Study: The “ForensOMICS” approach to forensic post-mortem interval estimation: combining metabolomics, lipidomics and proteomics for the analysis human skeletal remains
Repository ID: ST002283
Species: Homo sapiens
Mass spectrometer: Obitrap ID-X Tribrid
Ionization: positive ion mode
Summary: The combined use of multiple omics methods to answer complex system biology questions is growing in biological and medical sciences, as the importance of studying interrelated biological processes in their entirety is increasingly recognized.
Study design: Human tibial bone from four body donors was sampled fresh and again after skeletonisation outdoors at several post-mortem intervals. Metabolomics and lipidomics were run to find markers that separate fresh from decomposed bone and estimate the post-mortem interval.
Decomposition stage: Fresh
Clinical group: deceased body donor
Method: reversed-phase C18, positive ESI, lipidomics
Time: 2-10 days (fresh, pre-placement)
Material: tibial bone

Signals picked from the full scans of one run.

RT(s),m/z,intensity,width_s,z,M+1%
122,898.6115,5.6e5,6,1,56
122,942.6373,3.9e5,5,1,61
122,621.7718,3.8e5,24,3,113
122,502.3493,3.2e5,6,2,99
125,810.5587,1.4e6,5,1,40
125,854.5847,1.0e6,5,1,61
125,540.3336,8.0e5,5,1,35
125,422.3858,7.7e5,7,-,-
125,572.4355,7.6e5,8,1,20
125,440.3387,7.3e5,8,-,-
125,466.4116,6.7e5,10,-,-
125,377.2703,5.3e5,8,-,-
125,580.4173,3.7e5,8,2,66
125,417.2629,3.7e5,9,-,-
125,832.6370,3.6e5,20,-,-
125,554.4642,3.0e5,9,-,-
125,378.3595,6.6e5,22,1,22
125,496.3074,3.8e5,5,1,34
126,558.4038,3.1e5,8,2,85
127,536.3914,4.6e5,5,2,75
128,722.5066,1.8e6,6,1,46
128,766.5326,1.3e6,6,1,42
128,594.4466,5.6e5,28,-,-
128,528.4102,4.5e5,12,1,37
128,536.3514,3.7e5,5,-,-
128,732.4488,1.3e6,6,-,-
128,371.3285,8.3e5,6,-,-
128,465.3467,3.3e5,6,-,-
128,392.3751,3.2e5,6,-,-
128,1010.7220,2.7e5,5,-,-
130,436.4012,4.7e5,6,1,29
131,645.9689,1.5e6,8,1,9
131,834.6161,1.4e6,9,1,28
131,688.4223,1.3e6,4,1,47
131,549.4173,1.1e6,41,-,-
131,836.0889,9.9e5,4,-,-
131,496.4224,9.6e5,10,-,-
131,820.6006,9.3e5,4,1,29
131,878.6423,8.2e5,4,1,36
131,505.3915,7.6e5,22,1,22
131,747.5686,6.9e5,14,-,-
131,858.1021,6.5e5,4,2,60
131,821.5716,6.5e5,3,2,76
131,733.4523,6.4e5,6,-,-
131,584.4745,6.3e5,10,-,-
131,628.4645,6.0e5,4,1,46
131,922.6691,6.0e5,4,-,-
131,492.3654,5.8e5,6,2,49
131,791.5948,5.6e5,14,-,-
131,646.4701,5.2e5,20,-,-
131,864.6266,5.2e5,4,-,-
131,480.4275,5.1e5,5,-,-
131,526.3961,4.8e5,8,-,-
131,514.3780,4.8e5,9,2,64
131,470.3520,4.7e5,11,2,58
131,902.1285,4.6e5,4,-,-
131,513.8901,4.4e5,26,-,-
131,491.3756,4.2e5,19,-,-
131,440.3596,4.2e5,5,-,-
131,705.0135,4.2e5,6,-,-
131,494.3258,4.1e5,4,-,-
131,658.4763,3.9e5,4,-,-
131,611.4296,3.8e5,4,-,-
131,966.6957,3.8e5,7,-,-
131,614.4494,3.6e5,10,-,-
131,488.3604,3.6e5,7,-,-
131,436.3647,3.5e5,9,-,-
131,484.3854,3.5e5,6,-,-
131,713.0111,3.5e5,6,-,-
131,544.3411,3.4e5,5,-,-
131,585.4423,3.4e5,4,-,-
131,920.6890,3.4e5,14,-,-
131,924.1413,3.4e5,4,-,-
131,532.3864,3.3e5,9,-,-
131,664.4648,3.3e5,4,-,-
131,1140.8206,3.2e5,4,-,-
131,630.4783,3.2e5,4,-,-
131,700.5584,3.1e5,2,-,-
131,586.4529,3.1e5,8,-,-
131,815.0788,3.0e5,4,-,-
131,888.1128,3.0e5,6,-,-
131,629.5039,3.0e5,2,-,-
131,908.6534,3.0e5,8,-,-
131,541.4518,2.9e5,24,-,-
131,638.9739,2.9e5,2,-,-
131,444.3338,2.8e5,4,-,-
131,642.4802,2.8e5,2,-,-
131,717.5222,2.8e5,3,-,-
132,590.4276,1.6e6,6,1,33
132,403.2342,1.5e6,5,1,26
132,776.5743,1.1e6,7,1,37
132,644.3960,6.8e5,6,1,38
132,578.0799,6.1e5,4,-,-
132,880.1152,5.8e5,13,-,-
132,535.9031,5.5e5,10,-,-
132,425.2164,4.4e5,5,-,-
132,475.2987,4.1e5,4,-,-
132,483.3775,3.5e5,27,-,-
132,686.1394,3.4e5,5,-,-
132,946.1545,3.1e5,6,-,-
132,542.4269,3.1e5,7,-,-
132,697.4909,3.1e5,3,-,-
132,492.3255,3.0e5,4,-,-
133,520.3398,5.9e5,7,1,32
135,631.4514,3.2e5,8,2,75
136,546.4015,1.7e6,5,1,32
136,732.5482,1.6e6,10,1,44
136,363.2212,1.2e6,5,1,17
136,656.4546,5.6e5,5,3,65
136,600.3697,5.3e5,3,1,29
136,975.6630,5.2e5,3,2,82
136,641.7790,4.8e5,9,3,120
136,671.1298,4.5e5,4,3,95
136,953.6508,4.2e5,7,2,115
136,673.4954,4.1e5,8,-,-
136,945.6534,3.9e5,5,-,-
136,580.4310,3.8e5,6,-,-
136,609.4380,3.7e5,2,-,-
136,563.7387,3.2e5,8,-,-
136,498.4015,3.0e5,7,-,-
136,998.1772,3.0e5,5,-,-
136,482.3258,3.0e5,5,-,-
136,837.0915,2.8e5,7,-,-
137,627.4377,6.5e5,6,-,-
137,502.3754,1.0e6,6,1,30
137,642.4468,3.5e5,7,-,-
139,888.1127,1.1e6,6,-,-
139,597.7525,9.4e5,7,1,19
139,627.1034,7.9e5,7,1,22
139,612.4280,7.4e5,7,3,105
139,909.6243,7.1e5,6,2,114
139,458.3494,5.8e5,6,1,21
139,888.6141,4.7e5,6,-,-
139,598.4212,4.4e5,6,-,-
139,931.6373,4.1e5,8,2,137
139,627.7723,3.4e5,6,-,-
139,398.2342,3.4e5,6,1,33
140,445.1217,2.9e5,4,-,-
141,502.3180,1.7e6,6,1,35
141,866.0993,1.4e6,8,-,-
141,887.6111,1.0e6,6,-,-
141,598.0873,8.7e5,6,-,-
141,866.6006,7.0e5,7,-,-
141,463.1325,3.9e5,5,1,35
141,583.0770,1.1e6,5,3,84
141,508.1899,7.3e5,5,1,43
142,568.4018,1.2e6,6,3,87
143,553.7263,1.2e6,6,-,-
143,414.3232,2.9e5,8,-,-
145,865.5971,1.8e6,2,-,-
145,813.5740,1.6e6,3,1,47
145,539.0509,1.6e6,5,3,92
145,575.4142,1.6e6,3,1,49
145,531.3881,1.5e6,3,1,45
145,619.4401,1.5e6,2,1,43
145,517.3723,1.5e6,2,1,26
145,524.3755,1.4e6,3,3,59
145,554.0606,1.4e6,6,-,-
145,487.3622,1.3e6,3,1,40
145,674.4638,1.2e6,3,1,36
145,835.5867,1.1e6,3,1,54
145,818.5881,1.1e6,3,1,47
145,443.3360,1.1e6,2,1,23
145,857.5994,1.0e6,3,1,41
145,663.4658,9.9e5,2,1,51
145,1080.7992,9.8e5,2,1,39
145,540.4482,9.6e5,3,-,-
145,399.3596,9.0e5,3,1,25
145,1036.7728,9.0e5,3,1,57
145,992.7465,8.6e5,2,1,62
145,1124.8246,8.5e5,3,1,50
145,561.3983,8.4e5,2,-,-
145,507.2727,8.2e5,2,-,-
145,702.4974,8.0e5,3,-,-
145,904.6941,7.9e5,3,1,58
145,473.3462,7.6e5,5,-,-
145,948.7199,7.6e5,3,1,52
145,1168.8508,7.4e5,2,1,66
145,860.6671,7.1e5,2,-,-
145,584.4380,7.1e5,3,-,-
145,628.5004,6.8e5,3,-,-
145,707.4935,6.7e5,3,1,68
145,554.3946,6.7e5,6,3,53
145,469.3942,5.9e5,6,-,-
145,901.6254,5.7e5,3,1,53
145,879.6125,5.6e5,3,2,129
145,429.3201,5.5e5,2,-,-
145,716.5168,5.3e5,2,-,-
145,867.1027,5.2e5,2,-,-
145,1008.7404,5.2e5,3,-,-
145,1140.8212,5.0e5,3,1,70
145,605.4245,4.9e5,3,-,-
145,964.7160,4.9e5,3,1,66
145,920.6886,4.9e5,3,1,46
145,816.6414,4.7e5,3,1,64
145,672.5269,4.5e5,4,1,52
145,426.3593,4.5e5,3,-,-
145,1096.7939,4.5e5,3,-,-
145,876.6621,4.5e5,3,-,-
145,649.4508,4.2e5,2,-,-
145,1184.8460,4.1e5,3,-,-
145,772.6156,4.1e5,3,1,48
145,771.0531,3.9e5,3,-,-
145,393.2113,3.9e5,3,-,-
145,751.5183,3.7e5,5,-,-
145,923.6391,3.7e5,3,2,129
145,380.2488,3.7e5,9,-,-
145,400.3438,3.6e5,7,-,-
145,760.5790,3.5e5,2,-,-
145,635.4163,3.5e5,2,-,-
145,534.2969,3.5e5,2,-,-
145,945.6522,3.5e5,2,-,-
145,728.5896,3.5e5,2,-,-
145,716.5538,3.4e5,9,-,-
145,968.1672,3.3e5,4,-,-
145,1053.7707,3.2e5,2,-,-
145,752.5192,3.2e5,3,-,-
145,784.5737,3.1e5,2,-,-
145,410.4121,3.0e5,9,-,-
145,795.5447,3.0e5,3,1,44
145,936.6843,2.9e5,3,-,-
145,591.3887,2.9e5,4,-,-
145,804.5678,2.7e5,5,-,-
145,526.3151,6.5e5,3,1,37
145,376.3202,5.2e5,3,-,-
145,421.3414,4.8e5,3,-,-
145,679.4190,4.4e5,3,1,61
145,640.4920,4.4e5,6,1,25
145,452.3598,4.2e5,11,-,-
145,643.4881,3.7e5,5,-,-
145,399.3098,2.9e5,3,-,-
145,408.3334,2.7e5,22,-,-
147,939.7546,9.6e5,5,1,68
147,945.7680,2.8e5,2,1,61
147,402.3592,1.6e6,7,1,27
147,454.2942,4.5e5,7,-,-
147,623.5114,4.3e5,3,1,46
147,737.4621,4.2e5,6,1,54
147,385.2277,3.7e5,7,-,-
148,639.4884,1.1e6,6,-,-
148,509.7001,6.4e5,8,3,73
148,961.7352,4.5e5,5,1,70
148,352.3221,3.8e5,9,-,-
148,661.4711,3.2e5,6,1,49
150,356.3535,4.3e5,6,-,-
150,407.2095,3.6e5,9,-,-
150,548.3717,2.7e5,6,1,57
151,360.3637,9.0e5,5,1,31
151,502.3282,5.2e5,3,1,34
151,424.3648,1.6e6,6,1,23
151,428.3747,6.0e5,3,1,24
151,357.3487,4.1e5,5,1,23
151,804.6053,2.9e5,6,1,55
154,506.3619,1.2e6,7,1,32
154,510.3571,9.5e5,7,1,31
155,448.3649,1.1e6,5,1,26
155,420.3337,8.6e5,6,1,26
155,363.3118,5.8e5,9,1,21
155,681.1424,4.5e5,6,-,-
155,695.8179,2.8e5,7,-,-
156,680.4750,6.3e5,4,3,112
157,540.4485,1.3e6,3,-,-
157,466.4118,1.2e6,2,1,31
157,967.6668,1.1e6,2,2,85
157,665.7984,1.0e6,4,3,93
157,651.1228,9.9e5,8,1,30
157,716.5536,9.9e5,3,1,32
157,371.1029,9.4e5,4,1,22
157,510.4378,9.4e5,2,-,-
157,672.5273,9.3e5,4,1,28
157,989.6799,9.1e5,2,2,101
157,834.6168,8.7e5,5,1,42
157,554.1771,7.4e5,4,1,46
157,554.4641,6.9e5,2,1,27
157,364.3434,6.9e5,9,-,-
157,948.7213,6.8e5,3,-,-
157,1080.7998,6.6e5,3,-,-
157,878.6427,6.5e5,2,-,-
157,1186.8534,6.4e5,3,-,-
157,1124.8261,5.8e5,4,1,59
157,695.1492,5.3e5,6,3,97
157,598.4905,4.9e5,2,-,-
157,1008.7420,4.9e5,3,-,-
157,760.5797,4.6e5,8,1,46
157,421.3540,4.1e5,16,-,-
157,861.6714,4.0e5,3,-,-
157,1011.6929,3.9e5,4,2,139
157,1034.2082,3.4e5,4,-,-
157,709.8243,3.3e5,8,-,-
157,376.3339,3.1e5,6,-,-
157,483.8797,2.7e5,3,-,-
158,470.3519,2.7e5,15,-,-
159,651.7916,5.8e5,7,-,-
161,945.6534,1.8e6,2,2,106
161,1185.8504,1.8e6,2,-,-
161,636.4472,1.5e6,6,3,124
161,496.4224,1.4e6,14,1,28
161,518.3702,1.4e6,6,-,-
161,651.4571,1.3e6,7,-,-
161,628.5009,1.3e6,5,1,37
161,506.3963,1.2e6,3,1,23
161,378.3594,1.1e6,16,-,-
161,377.3278,1.0e6,22,-,-
161,1098.8003,9.6e5,5,-,-
161,1168.8519,8.8e5,2,-,-
161,822.0740,8.6e5,2,-,-
161,968.6696,7.1e5,2,-,-
161,572.4337,7.0e5,8,-,-
161,558.9190,6.6e5,6,-,-
161,747.5688,6.5e5,2,-,-
161,816.6418,6.3e5,8,-,-
161,800.5625,5.7e5,2,-,-
161,608.0996,5.4e5,6,-,-
161,683.0014,5.4e5,2,-,-
161,523.3257,5.3e5,4,1,42
161,717.5234,5.3e5,3,1,47
161,820.6010,5.2e5,2,1,24
161,1125.8297,5.1e5,9,-,-
161,673.4961,4.5e5,2,-,-
161,365.3178,4.4e5,7,-,-
161,629.4697,4.2e5,6,1,27
161,905.6975,4.2e5,5,-,-
161,494.3625,4.1e5,9,-,-
161,575.4156,4.0e5,5,-,-
161,554.0607,3.9e5,8,-,-
161,618.4605,3.8e5,6,-,-
161,551.4545,3.8e5,6,-,-
161,583.4118,3.5e5,4,-,-
161,663.5191,3.4e5,2,-,-
161,844.5886,3.3e5,6,-,-
161,700.5588,3.3e5,3,-,-
161,528.3780,3.3e5,5,-,-
161,684.5635,3.2e5,3,-,-
161,864.6272,3.1e5,6,-,-
161,1170.8575,2.9e5,2,-,-
164,584.4745,1.3e6,6,1,31
164,790.5900,1.3e6,9,-,-
164,607.7653,1.2e6,7,-,-
164,391.3337,1.0e6,5,-,-
164,554.4641,9.5e5,5,1,28
164,428.3750,6.4e5,4,1,30
164,844.0861,6.1e5,3,-,-
164,865.5974,4.3e5,4,-,-
164,553.7260,4.0e5,11,-,-
164,656.5324,3.5e5,5,-,-
164,620.4755,3.2e5,6,-,-
164,625.4306,3.0e5,5,-,-
164,616.4909,2.7e5,11,-,-
166,1037.7763,4.0e5,9,1,58
166,608.3248,3.4e5,6,-,-
166,1013.6972,3.0e5,5,-,-
167,549.4173,1.7e6,13,-,-
167,452.3962,1.4e6,7,1,28
167,593.0897,1.3e6,6,-,-
167,394.3541,1.2e6,24,1,18
167,422.3857,1.2e6,10,1,24
167,389.3181,6.8e5,5,1,32
167,354.3379,6.6e5,6,-,-
167,1080.7993,6.4e5,3,1,70
167,495.4286,6.1e5,2,-,-
167,392.3378,6.0e5,6,-,-
167,648.5071,5.3e5,5,1,43
167,603.4488,5.2e5,8,-,-
167,580.4804,5.1e5,6,1,39
167,551.3915,4.7e5,7,-,-
167,450.3708,4.6e5,6,-,-
167,800.5617,4.5e5,2,-,-
167,612.5056,4.2e5,8,1,37
167,541.4517,3.9e5,5,-,-
167,772.6160,3.8e5,8,-,-
167,466.3752,3.8e5,8,-,-
167,815.5802,3.6e5,9,-,-
167,827.5898,3.4e5,7,2,68
167,564.4070,3.4e5,3,-,-
167,888.1123,3.1e5,3,-,-
167,622.4914,3.1e5,6,-,-
167,717.5572,3.1e5,3,-,-
167,587.4228,2.7e5,4,-,-
168,564.0731,6.2e5,6,-,-
168,399.3959,3.2e5,5,-,-
169,427.3907,6.9e5,6,1,36
170,358.3692,1.5e6,5,1,24
170,550.3878,1.2e6,7,-,-
170,535.4232,6.7e5,6,-,-
170,528.4077,3.0e5,8,-,-
170,482.8623,2.8e5,7,-,-
170,534.3884,1.6e6,6,-,-
170,805.5755,6.0e5,4,1,54
170,505.8927,5.1e5,11,-,-
170,524.7101,3.7e5,9,-,-
170,511.4410,3.2e5,12,-,-
170,704.5444,3.2e5,9,-,-
170,452.3156,3.1e5,8,-,-
170,969.6704,2.9e5,5,-,-
172,469.3623,1.8e6,7,2,54
172,793.0658,1.3e6,5,-,-
172,793.5669,3.9e5,5,-,-
172,400.3799,3.8e5,7,1,33
172,430.3903,1.8e6,7,1,27
172,561.4383,1.2e6,7,1,42
